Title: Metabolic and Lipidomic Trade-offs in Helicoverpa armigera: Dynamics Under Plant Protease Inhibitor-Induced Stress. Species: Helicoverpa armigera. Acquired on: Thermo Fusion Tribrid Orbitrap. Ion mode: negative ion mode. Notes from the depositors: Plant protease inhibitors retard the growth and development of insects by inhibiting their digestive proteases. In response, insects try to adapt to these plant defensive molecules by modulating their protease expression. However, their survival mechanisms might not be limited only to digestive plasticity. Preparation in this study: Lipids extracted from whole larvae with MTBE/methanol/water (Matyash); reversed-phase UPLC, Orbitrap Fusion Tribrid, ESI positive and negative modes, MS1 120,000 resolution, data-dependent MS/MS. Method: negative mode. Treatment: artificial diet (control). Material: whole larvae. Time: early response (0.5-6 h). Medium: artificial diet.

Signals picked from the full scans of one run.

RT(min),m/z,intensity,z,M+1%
9.41,1051.4524,9.7e3,-,-
9.41,435.3608,9.7e3,-,-
9.41,1187.4247,9.2e3,-,-
9.41,703.4883,8.9e3,-,-
9.44,818.5554,4.9e4,1,49
9.44,705.5187,4.8e4,1,39
9.44,473.3633,4.6e4,-,-
9.44,693.4500,3.3e4,1,50
9.44,707.4654,2.7e4,1,51
9.44,659.4659,2.5e4,1,53
9.44,581.4787,2.3e4,-,-
9.44,647.4772,2.0e4,-,-
9.44,411.3840,1.4e4,-,-
9.44,695.4935,1.4e4,-,-
9.44,759.4065,1.1e4,-,-
9.44,915.4780,1.1e4,-,-
9.44,1048.5322,9.3e3,-,-
9.47,667.4745,6.8e4,1,50
9.47,989.4682,1.9e4,-,-
9.47,563.4317,1.7e4,-,-
9.47,633.4261,1.6e4,-,-
9.47,696.4608,1.5e4,-,-
9.47,819.5028,1.4e4,-,-
9.47,445.3897,1.3e4,-,-
9.47,819.5994,1.2e4,-,-
9.47,769.4015,1.1e4,-,-
9.47,886.5424,9.1e3,-,-
9.50,779.4308,6.4e4,1,51
9.50,785.5059,5.7e4,1,42
9.50,735.5294,4.0e4,1,47
9.50,611.4443,3.9e4,1,40
9.50,853.4934,3.7e4,1,49
9.50,847.4177,3.6e4,1,43
9.50,791.4776,2.8e4,1,55
9.50,915.4046,2.5e4,1,54
9.50,983.3921,2.1e4,-,-
9.50,820.4355,1.7e4,-,-
9.50,1051.3798,1.4e4,-,-
9.50,701.4127,1.4e4,-,-
9.50,1057.4552,1.3e4,-,-
9.50,775.5463,1.2e4,-,-
9.50,587.4678,1.2e4,-,-
9.50,1125.4427,9.3e3,-,-
9.50,837.3886,9.0e3,-,-
9.50,545.4208,8.8e3,-,-
9.53,707.5581,6.6e4,1,53
9.53,756.4821,3.1e4,-,-
9.53,796.5130,2.7e4,-,-
9.53,752.4483,2.2e4,1,36
9.53,582.4822,9.2e3,-,-
9.53,1119.3670,8.5e3,-,-
9.56,659.5006,5.9e4,1,40
9.56,1135.7074,2.4e4,1,62
9.56,806.4983,2.2e4,-,-
9.59,811.4745,5.0e4,1,41
9.59,837.4898,3.3e4,1,52
9.59,879.4622,2.5e4,1,38
9.59,692.4740,2.4e4,-,-
9.59,905.4771,2.4e4,-,-
9.59,617.4404,1.8e4,-,-
9.59,789.4611,1.8e4,1,70
9.59,947.4497,1.8e4,-,-
9.59,655.4216,1.7e4,-,-
9.59,649.5167,1.6e4,1,46
9.59,791.5677,1.5e4,-,-
9.59,643.5311,1.5e4,-,-
9.59,299.0985,1.4e4,-,-
9.59,762.5656,1.3e4,-,-
9.59,420.2501,1.1e4,-,-
9.59,253.1443,1.1e4,-,-
9.59,1015.4368,1.1e4,-,-
9.59,491.2963,1.1e4,-,-
9.59,838.5226,1.0e4,-,-
9.59,579.4393,9.6e3,-,-
9.59,1003.7087,9.3e3,-,-
9.59,1083.4237,8.6e3,-,-
9.62,381.3371,3.7e4,1,19
9.62,665.4549,3.1e4,1,54
9.62,423.3090,3.0e4,1,26
9.62,455.1017,2.6e4,-,-
9.62,766.5025,2.6e4,1,45
9.62,850.4853,2.4e4,1,66
9.62,840.4999,1.7e4,1,37
9.62,747.5290,1.7e4,1,56
9.62,1133.6922,1.6e4,-,-
9.62,797.5160,1.3e4,-,-
9.62,685.4277,9.5e3,-,-
9.62,581.3844,9.2e3,-,-
9.65,797.4908,5.4e4,1,56
9.65,865.4780,4.3e4,1,49
9.65,521.4209,3.9e4,1,31
9.65,933.4655,2.9e4,1,49
9.65,663.4818,1.8e4,1,51
9.65,377.0854,1.6e4,-,-
9.65,908.4879,1.4e4,-,-
9.65,697.4936,1.2e4,-,-
9.65,810.5294,1.2e4,-,-
9.65,719.4733,1.2e4,-,-
9.65,740.4871,9.7e3,-,-
9.65,675.4836,9.2e3,-,-
9.68,780.5184,7.6e4,1,44
9.68,959.4810,4.9e4,1,63
9.68,745.4918,4.6e4,-,-
9.68,547.4367,4.2e4,1,35
9.68,1027.4684,3.6e4,1,55
9.68,868.5351,3.0e4,1,44
9.68,1095.4551,2.4e4,1,71
9.68,813.4788,2.4e4,1,47
9.68,881.4663,2.0e4,1,72
9.68,896.4672,1.8e4,1,56
9.68,1163.4426,1.7e4,-,-
9.68,519.4054,1.6e4,-,-
9.68,817.5839,1.6e4,1,52
9.68,949.4532,1.6e4,-,-
9.68,914.4384,1.1e4,-,-
9.68,869.5171,1.1e4,-,-
9.68,744.5248,9.8e3,-,-
9.71,446.3763,3.7e4,-,-
9.71,778.4638,3.2e4,-,-
9.71,723.5089,2.9e4,1,56
9.71,537.4523,2.7e4,1,48
9.71,828.4803,2.6e4,1,44
9.71,731.4876,1.7e4,1,42
9.71,846.4512,1.6e4,-,-
9.71,651.3548,1.6e4,-,-
9.71,1017.4407,1.3e4,-,-
9.71,405.2027,1.1e4,-,-
9.71,1070.4780,9.0e3,-,-
9.74,866.5163,5.5e4,1,52
9.74,846.5863,3.9e4,-,-
9.74,934.5035,2.8e4,1,61
9.74,916.5319,2.8e4,1,56
9.74,625.4238,2.8e4,1,45
9.74,807.5037,2.7e4,1,67
9.74,635.4524,2.6e4,1,48
9.74,743.5328,2.5e4,-,-
9.74,590.4507,2.5e4,-,-
9.74,984.5198,2.0e4,1,49
9.74,614.5000,2.0e4,-,-
9.74,1002.4904,1.7e4,1,48
9.74,585.4305,1.2e4,-,-
9.77,669.4852,2.1e4,-,-
9.77,567.3725,1.8e4,-,-
9.77,760.5126,1.6e4,-,-
9.77,673.5271,1.2e4,-,-
9.77,257.0517,1.1e4,-,-
9.77,701.4990,1.1e4,-,-
9.77,903.4308,9.7e3,-,-
9.80,862.4384,7.5e4,1,43
9.80,1076.4290,7.5e4,1,53
9.80,699.4690,7.1e4,1,41
9.80,736.4628,5.8e4,-,-
9.80,736.4543,5.6e4,1,50
9.80,930.4259,4.8e4,1,43
9.80,1144.4167,4.3e4,1,51
9.80,767.4570,3.1e4,1,38
9.80,998.4134,2.9e4,-,-
9.80,563.4681,2.5e4,1,35
9.80,1066.4001,2.4e4,-,-
9.80,736.4432,2.3e4,-,-
9.80,526.4468,2.3e4,1,38
9.80,1134.3878,1.9e4,-,-
9.80,835.4437,1.9e4,-,-
9.80,821.4717,1.7e4,-,-
9.80,866.4500,1.6e4,-,-
9.80,888.4413,1.5e4,-,-
9.80,934.4371,1.4e4,1,63
9.80,799.4887,1.1e4,-,-
9.80,956.4284,1.1e4,-,-
9.80,311.2954,1.0e4,-,-
9.80,736.4324,9.4e3,-,-
9.80,865.4387,8.8e3,-,-
9.83,699.5425,4.3e4,1,52
9.83,641.4399,3.7e4,1,41
9.83,609.4285,1.7e4,-,-
9.83,709.4276,1.7e4,1,42
9.83,820.4542,1.2e4,-,-
9.83,918.5355,8.8e3,-,-
9.86,736.5429,1.5e4,-,-
9.89,824.4860,1.6e4,-,-
9.89,597.5104,1.1e4,-,-
9.92,637.5160,6.7e4,1,44
9.92,824.4992,4.4e4,1,37
9.92,824.6046,1.9e4,1,46
9.92,621.5097,1.7e4,-,-
9.92,725.5572,1.5e4,1,49
9.92,976.4932,1.1e4,-,-
9.92,824.6176,9.0e3,-,-
9.92,1090.4759,8.4e3,-,-
9.95,716.5267,2.6e4,-,-
9.95,709.5055,2.0e4,-,-
9.95,568.4574,2.0e4,-,-
9.95,732.5212,1.5e4,1,38
9.95,206.1358,1.5e4,-,-
9.95,952.4890,1.4e4,-,-
9.95,908.5057,1.1e4,-,-
9.95,1022.4892,9.2e3,1,56
9.97,855.5088,6.8e4,1,45
9.97,882.5030,5.8e4,1,52
9.97,643.4827,3.5e4,1,44
